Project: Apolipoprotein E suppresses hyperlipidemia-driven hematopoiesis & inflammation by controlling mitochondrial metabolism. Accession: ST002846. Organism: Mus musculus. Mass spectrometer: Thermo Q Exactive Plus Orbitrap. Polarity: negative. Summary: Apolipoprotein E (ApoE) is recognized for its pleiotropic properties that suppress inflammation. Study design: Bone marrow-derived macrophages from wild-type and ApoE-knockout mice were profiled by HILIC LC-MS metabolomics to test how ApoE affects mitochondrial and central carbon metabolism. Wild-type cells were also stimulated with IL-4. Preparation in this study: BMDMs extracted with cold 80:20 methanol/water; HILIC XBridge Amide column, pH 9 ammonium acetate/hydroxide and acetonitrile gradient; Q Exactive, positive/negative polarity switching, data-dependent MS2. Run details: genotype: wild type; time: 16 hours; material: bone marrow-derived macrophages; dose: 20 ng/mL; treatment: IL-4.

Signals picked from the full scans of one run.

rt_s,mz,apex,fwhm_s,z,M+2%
836,640.143,7.1e4,8,-,-
837,140.972,1.1e5,52,-,-
839,604.072,7.6e4,10,-,-
841,125.900,1.6e5,41,-,-
843,141.012,2.6e5,42,-,-
843,141.064,9.5e4,15,-,-
843,135.020,8.4e4,44,-,-
844,65.015,1.1e6,29,-,-
846,154.996,8.8e4,79,-,-
849,116.929,7.8e5,45,-,-
849,298.083,1.7e5,14,2,-
851,597.174,2.1e5,12,1,-
851,122.025,8.4e4,7,-,-
853,286.912,8.0e5,41,-,-
853,251.981,1.3e5,41,-,-
853,272.883,9.2e4,49,-,-
853,464.099,9.0e4,10,-,-
854,261.062,4.2e5,10,1,-
854,288.909,3.2e5,43,-,-
854,287.912,1.4e5,39,-,-
854,330.956,9.7e4,39,-,-
854,119.031,9.0e4,63,-,-
854,203.020,8.0e4,7,-,-
854,354.985,5.9e4,34,-,-
856,252.979,5.3e5,39,-,-
858,425.081,2.2e5,12,1,-
858,289.010,2.2e5,9,-,-
858,395.550,2.1e5,12,2,-
858,579.029,1.4e5,12,-,-
858,310.903,1.4e5,33,-,-
858,364.890,1.1e5,36,1,49
858,289.909,5.8e4,41,-,-
860,300.001,1.2e5,9,-,-
860,140.845,8.2e4,22,-,-
860,254.961,5.7e4,38,-,-
861,122.025,8.7e4,9,-,-
863,402.012,1.3e5,19,-,-
863,154.995,1.2e5,41,-,-
865,250.982,1.4e6,39,-,-
865,141.012,2.5e5,36,-,-
865,328.960,2.1e5,34,1,-
865,236.953,1.2e5,64,-,-
865,114.936,1.2e5,51,-,-
865,293.029,8.7e4,33,-,-
865,187.120,8.7e4,17,-,-
865,154.800,6.1e4,43,-,-
865,118.899,6.1e4,39,-,-
865,76.970,6.0e4,94,-,-
866,342.079,6.0e4,44,-,-
868,268.902,1.4e5,44,-,-
868,140.973,6.1e4,9,-,-
870,65.015,1.1e6,8,-,-
870,209.934,5.3e5,48,1,-
870,213.086,3.1e5,23,-,-
870,235.954,1.2e5,27,-,-
870,155.203,6.5e4,24,-,-
872,195.906,1.4e5,23,-,-
872,125.900,1.3e5,15,-,-
872,241.060,8.5e4,22,-,-
872,131.078,7.5e4,20,-,-
872,132.080,6.8e4,23,-,-
873,194.906,9.9e5,23,-,-
873,189.041,4.7e5,10,-,-
873,247.046,4.5e5,8,-,-
873,163.025,3.7e5,17,-,-
873,295.010,2.7e5,8,-,-
873,227.071,2.1e5,22,-,-
873,294.485,1.9e5,20,-,-
873,261.062,1.9e5,8,-,-
873,442.018,1.6e5,17,-,-
873,207.030,1.4e5,10,-,-
873,252.993,1.1e5,18,-,-
873,229.060,1.1e5,22,-,-
873,609.964,1.1e5,18,-,-
873,191.118,1.0e5,12,-,-
873,235.046,1.0e5,15,-,-
873,603.958,7.6e4,17,-,-
873,423.031,7.4e4,17,-,-
873,289.057,6.2e4,10,-,-
873,536.454,6.0e4,20,-,-
873,220.996,5.9e4,25,-,-
875,134.895,1.4e6,15,-,-
875,293.486,1.3e6,22,2,-
875,263.476,1.3e6,17,2,-
875,78.959,1.0e6,10,-,-
875,527.971,8.8e5,25,1,-
875,147.030,7.0e5,20,1,-
875,587.981,5.5e5,18,1,17
875,311.470,4.1e5,17,2,-
875,175.025,3.8e5,17,-,-
875,205.036,3.3e5,15,-,-
875,145.014,2.9e5,20,-,-
875,161.009,2.4e5,13,-,-
875,207.015,2.3e5,12,-,-
875,535.953,1.9e5,15,-,-
875,135.895,1.4e5,18,-,-
875,204.999,1.4e5,8,-,-
875,299.007,1.1e5,125,-,-
875,191.009,1.1e5,12,-,-
875,190.948,1.0e5,13,-,-
875,177.004,9.9e4,13,-,-
875,255.108,9.8e4,23,-,-
875,528.464,9.6e4,20,-,-
875,546.943,9.0e4,15,-,-
875,538.956,8.4e4,18,-,-
875,301.021,6.8e4,8,-,-
875,258.183,6.0e4,22,-,-
877,426.023,1.2e6,23,1,-
877,252.491,1.2e6,18,1,-
877,516.974,4.9e5,15,2,-
877,301.475,3.9e5,17,-,-
877,134.018,3.4e5,38,-,-
877,277.057,2.7e5,12,-,-
877,264.474,1.7e5,15,-,-
877,524.962,1.2e5,13,-,-
877,321.508,9.6e4,13,-,-
877,549.952,8.3e4,25,-,-
877,132.900,8.2e4,17,-,-
877,174.041,7.3e4,15,-,-
877,192.912,7.0e4,23,-,-
877,329.521,6.8e4,18,-,-
877,215.020,6.8e4,8,-,-
877,133.009,6.0e4,22,-,-
877,133.019,5.8e4,10,-,-
878,111.009,1.1e6,15,1,-
878,556.148,4.4e5,10,1,-
878,136.892,4.3e5,18,-,-
878,129.020,3.6e5,15,-,-
878,543.944,3.4e5,27,1,-
878,231.015,2.5e5,8,-,-
878,218.007,2.1e5,27,1,-
878,191.027,2.1e5,13,-,-
878,263.041,2.1e5,12,-,-
878,350.459,1.8e5,17,2,-
878,149.009,1.7e5,15,-,-
878,306.078,1.7e5,22,-,-
878,249.026,1.5e5,10,-,-
878,118.999,1.5e5,15,-,-
878,191.032,1.0e5,13,-,-
878,219.051,9.9e4,15,-,-
878,191.091,9.7e4,12,-,-
878,281.464,8.5e4,12,-,-
878,565.928,7.7e4,25,-,-
878,190.744,7.3e4,13,-,-
878,125.025,7.1e4,15,-,-
878,301.977,6.5e4,18,-,-
878,176.981,6.0e4,30,-,-
880,277.569,3.2e5,12,2,-
880,191.013,2.9e5,12,1,-
880,236.993,9.2e4,20,-,-
880,625.940,8.7e4,17,-,-
880,191.121,8.3e4,12,-,-
880,119.031,8.3e4,23,-,-
880,187.025,7.3e4,13,-,-
880,191.294,7.2e4,15,-,-
880,219.015,6.7e4,10,-,-
880,133.010,6.5e4,15,-,-
880,248.024,6.4e4,13,-,-
883,742.073,4.2e5,12,1,-
885,281.031,6.5e4,20,-,-
887,61.020,6.4e4,27,-,-
888,318.512,1.6e5,12,-,-
888,345.558,1.2e5,8,2,-
890,286.912,7.2e5,13,-,-
890,252.979,3.9e5,13,-,-
890,288.909,3.3e5,12,-,-
890,268.902,1.3e5,10,-,-
890,287.912,1.2e5,12,-,-
890,212.929,1.1e5,69,-,-
890,145.281,9.4e4,28,-,-
890,145.106,8.1e4,18,-,-
890,364.890,7.9e4,10,-,-
890,303.088,7.2e4,13,-,-
890,330.956,6.2e4,10,-,-
892,250.982,1.1e6,13,-,-
892,134.047,9.4e5,23,1,-
892,227.102,7.1e5,25,1,-
892,145.092,1.9e5,12,-,-
892,319.064,1.7e5,10,-,-
892,146.096,1.5e5,22,-,-
892,125.900,1.2e5,13,-,-
892,328.960,1.1e5,8,-,-
892,283.133,1.1e5,22,-,-
892,203.057,9.4e4,52,-,-
892,336.529,7.6e4,10,-,-
892,270.899,6.6e4,10,-,-
892,60.020,6.4e4,17,-,-
893,241.086,6.9e5,22,1,-
893,243.076,2.8e5,28,-,-
895,65.015,1.2e6,10,-,-
895,145.093,1.8e5,18,-,-
895,145.103,1.7e5,18,-,-
895,554.126,1.2e5,10,-,-
895,125.900,8.9e4,15,-,-
895,145.033,8.5e4,18,-,-
895,588.534,7.6e4,13,-,-
895,145.146,7.5e4,20,-,-
897,131.091,2.5e5,35,-,-
897,655.113,1.0e5,15,-,-
897,577.544,9.5e4,12,-,-
897,145.163,7.8e4,25,-,-
897,135.020,7.4e4,20,-,-
897,119.031,7.2e4,30,-,-
898,112.041,6.6e5,13,-,-
898,190.018,4.9e5,13,-,-
898,569.555,2.5e5,8,2,-
898,324.042,1.7e5,8,-,-
898,191.028,1.3e5,13,-,-
898,305.055,1.1e5,7,-,-
898,272.089,6.7e4,7,-,-
900,306.067,1.3e6,10,2,-
900,633.130,8.7e5,10,1,9
900,174.954,7.8e5,8,-,-
900,257.016,5.6e5,8,-,-
900,111.009,5.4e5,12,-,-
900,649.104,4.8e5,10,1,17
900,67.908,4.7e5,8,-,-
900,221.031,4.4e5,8,-,-
900,197.994,2.8e5,8,-,-
900,88.988,2.5e5,12,-,-
900,67.907,2.5e5,8,-,-
900,316.061,2.1e5,10,2,-
900,263.041,1.8e5,8,-,-
900,159.114,1.6e5,27,-,-
900,233.978,1.5e5,15,-,-
900,234.976,1.4e5,12,-,-
900,173.009,1.3e5,10,-,-
900,343.053,1.2e5,10,-,-
900,671.086,1.2e5,12,-,-
900,275.026,1.1e5,7,-,-
900,118.999,1.1e5,13,-,-
900,380.016,8.6e4,29,-,-
900,652.106,7.9e4,8,-,-
900,235.046,7.2e4,8,-,-
900,178.984,7.2e4,12,-,-
900,248.024,7.1e4,7,-,-
900,156.945,6.3e4,25,-,-
900,316.983,6.0e4,7,-,-
902,149.009,1.7e5,12,-,-
902,580.548,7.0e4,15,-,-
903,388.542,1.4e5,12,-,-
903,141.063,6.0e4,40,-,-
907,65.015,1.2e6,27,-,-
908,158.926,6.5e4,15,-,-
910,119.031,7.5e4,40,-,-
910,140.972,6.4e4,39,-,-
912,122.025,9.3e4,100,-,-
913,449.052,6.6e4,8,-,-
917,535.085,6.9e5,10,2,-
917,546.076,1.6e5,10,2,-
917,141.012,1.5e5,49,-,-
917,397.087,8.2e4,8,-,-
917,773.204,7.7e4,10,-,-
917,554.064,6.9e4,7,-,-
917,465.983,6.3e4,12,-,-
918,386.096,9.2e5,10,2,-
918,141.081,7.5e4,46,-,-
922,140.955,8.1e4,88,-,-
922,135.020,5.9e4,25,-,-
924,78.959,9.3e5,8,-,-
924,307.152,4.5e5,22,1,-
924,252.999,1.8e5,12,-,-
924,564.954,1.7e5,14,-,-
924,333.084,1.6e5,8,-,-
924,289.961,1.3e5,15,-,-
924,154.996,9.9e4,62,-,-
924,338.945,7.5e4,12,-,-
924,241.479,7.0e4,17,-,-
925,134.895,1.3e6,17,-,-
925,402.996,1.1e6,15,1,4
925,240.977,6.1e5,15,-,-
925,251.962,3.7e5,14,2,-
925,192.023,2.9e5,12,-,-
925,520.918,1.7e5,15,-,-
925,135.895,1.5e5,17,-,-
925,282.971,8.6e4,10,-,-
925,252.961,6.2e4,8,-,-
925,269.950,6.0e4,10,-,-
925,421.588,5.7e4,7,-,-
925,137.892,5.6e4,17,-,-
927,281.973,5.2e5,14,2,-
927,136.892,4.1e5,27,-,-
927,504.944,3.1e5,14,-,-
927,362.085,1.8e5,8,2,-
927,210.939,9.4e4,89,-,-
927,542.899,6.8e4,12,-,-
927,208.943,5.7e4,22,-,-
929,78.959,9.4e5,10,-,-
929,299.956,5.8e4,12,-,-
930,141.062,5.7e4,131,-,-
932,154.996,1.0e5,38,-,-
934,342.079,1.1e5,17,-,-
934,303.068,6.3e4,27,-,-
935,125.900,1.4e5,81,-,-
935,76.970,5.6e4,19,-,-
937,328.063,7.0e4,36,-,-
939,141.023,1.6e5,141,-,-
941,134.895,7.5e5,16,-,-
949,141.012,1.4e5,60,-,-
953,338.990,3.3e5,29,1,-
955,154.996,9.4e4,43,-,-
955,140.954,7.2e4,60,-,-
956,240.485,1.3e5,12,-,-
956,154.800,5.7e4,72,-,-
958,481.978,4.9e5,16,1,-
958,281.481,2.2e5,16,2,-
958,402.012,2.2e5,16,-,-
958,519.934,6.0e4,12,-,-
960,134.895,7.9e5,22,-,-
960,334.996,1.3e5,10,-,-
960,272.883,1.2e5,132,-,-
960,503.960,7.8e4,14,-,-
968,598.184,2.4e5,10,2,-
968,141.012,1.3e5,33,-,-
968,76.970,6.3e4,7,-,-
975,78.959,3.4e5,28,-,-
977,130.957,1.0e6,31,-,-
977,116.929,8.8e5,140,-,-
977,134.895,7.5e5,7,-,-
977,521.984,4.0e5,16,1,-
977,301.484,2.1e5,14,2,-
977,442.018,1.6e5,17,1,-
977,543.966,7.3e4,14,-,-
977,76.970,5.7e4,17,-,-
979,271.473,1.2e5,14,2,-
980,65.015,1.1e6,71,-,-
980,155.203,6.5e4,72,-,-
991,154.996,1.0e5,53,-,-
992,544.681,1.4e5,14,2,-
992,574.693,9.3e4,12,-,-
994,323.147,1.8e5,19,-,-
998,122.025,8.7e4,100,-,-
998,76.970,6.1e4,22,-,-
1001,310.957,6.1e4,62,-,-
1003,310.903,2.5e5,97,-,-
1004,336.899,7.5e4,93,-,-
1004,140.842,6.6e4,10,-,-
1006,116.929,7.7e5,29,-,-
1008,140.955,6.4e4,33,-,-
1010,141.012,1.2e5,66,-,-
1013,457.603,5.7e4,9,-,-
1015,366.887,9.2e4,107,-,-
1015,76.970,5.8e4,21,-,-
1015,365.890,5.7e4,36,-,-
1017,311.902,5.7e4,78,-,-
1018,292.892,7.8e4,73,-,-
1020,134.895,7.0e5,42,-,-
1020,370.870,7.7e4,57,-,-
1022,141.012,1.3e5,71,-,-
1022,154.996,1.1e5,54,-,-
1022,198.909,8.2e4,10,-,-
1022,119.031,7.9e4,112,-,-
1024,65.015,1.1e6,29,-,-
1032,130.957,1.0e6,10,-,-
1032,134.895,7.7e5,36,-,-
1032,125.900,1.4e5,55,-,-
1034,154.996,1.1e5,57,-,-
1037,141.023,1.0e5,36,-,-
1039,141.013,1.1e5,12,-,-
1043,140.842,7.9e4,14,-,-
1043,154.800,5.9e4,38,-,-
1048,130.957,1.1e6,21,-,-
1048,398.105,2.0e5,45,1,-
1048,259.041,1.2e5,52,-,-
1048,273.057,1.2e5,45,-,-
1048,190.971,1.0e5,35,-,-
1048,343.053,8.9e4,28,-,-
1048,303.068,7.2e4,45,-,-
1048,278.011,7.2e4,29,-,-
1048,314.084,7.1e4,43,-,-
1048,242.035,7.1e4,28,-,-
1048,273.038,5.8e4,38,-,-
1049,271.041,1.7e5,43,-,-
1049,300.068,1.6e5,48,-,-
1049,342.079,1.4e5,45,-,-
1049,133.053,1.3e5,10,-,-
1049,327.068,1.3e5,45,-,-
1049,313.052,7.0e4,55,-,-
1049,76.970,6.7e4,31,-,-
1051,309.102,8.6e4,40,-,-
1055,116.929,7.5e5,43,-,-
1058,400.102,7.7e4,47,-,-
1060,154.995,1.1e5,33,-,-
1060,302.065,7.4e4,43,-,-
1060,119.031,7.2e4,107,-,-
1065,133.014,9.4e5,10,-,-
1067,125.900,1.5e5,10,-,-
1067,141.022,1.2e5,47,-,-
1072,65.015,1.0e6,40,-,-
1074,130.957,1.0e6,23,-,-
1074,133.053,1.6e5,55,-,-
1077,133.014,1.0e6,12,-,-
1081,154.996,1.2e5,81,-,-
1084,141.013,9.4e4,19,-,-
1086,65.015,8.9e5,16,-,-
1088,122.025,8.9e4,9,-,-
1093,76.970,7.0e4,43,-,-
1096,133.014,1.0e6,22,-,-
1101,130.957,9.8e5,26,-,-
1101,76.970,7.2e4,19,-,-
1105,140.842,6.1e4,38,-,-
1107,89.028,5.8e4,15,-,-
1108,122.025,9.6e4,21,-,-
1108,210.939,6.3e4,24,-,-
1110,141.013,7.8e4,24,-,-
1112,125.900,1.5e5,45,-,-
1115,122.025,1.1e5,9,-,-
1119,125.900,1.0e5,9,-,-
1124,65.015,8.2e5,7,-,-
1124,122.025,1.0e5,7,-,-
1124,76.970,7.1e4,12,-,-
